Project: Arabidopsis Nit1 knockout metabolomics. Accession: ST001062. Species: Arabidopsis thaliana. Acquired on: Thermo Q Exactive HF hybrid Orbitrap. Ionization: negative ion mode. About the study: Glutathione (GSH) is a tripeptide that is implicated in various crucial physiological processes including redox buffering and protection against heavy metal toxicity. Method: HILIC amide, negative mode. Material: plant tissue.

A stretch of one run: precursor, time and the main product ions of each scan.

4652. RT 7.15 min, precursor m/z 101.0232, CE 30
73.0283 999
72.1070 258
55.0177 510

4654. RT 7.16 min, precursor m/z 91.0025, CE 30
87.0278 919
84.9655 999
82.0183 779
79.0976 871
77.0508 743
73.9495 714
73.0514 852
71.0888 783
54.9869 727

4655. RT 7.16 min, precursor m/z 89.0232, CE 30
89.0232 999
86.1615 105
80.5902 103
59.0127 190

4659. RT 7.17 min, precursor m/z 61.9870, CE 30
61.9870 999

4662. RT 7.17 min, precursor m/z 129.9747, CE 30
73.0952 58
63.0661 62
61.9870 999

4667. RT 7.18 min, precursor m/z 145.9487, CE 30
61.9870 999
60.3384 58

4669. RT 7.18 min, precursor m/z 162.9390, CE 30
61.9870 999

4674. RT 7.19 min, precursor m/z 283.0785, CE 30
61.9871 999

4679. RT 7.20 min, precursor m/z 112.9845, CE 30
100.0743 232
85.0281 999
78.0533 173
68.9946 959
60.0093 164
50.0796 182

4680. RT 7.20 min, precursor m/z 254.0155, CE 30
61.9871 999

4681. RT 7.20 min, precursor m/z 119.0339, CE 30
71.0125 226
71.0009 167
59.0125 999

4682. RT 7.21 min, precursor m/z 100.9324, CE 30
100.9324 999
73.0281 38
55.0176 48
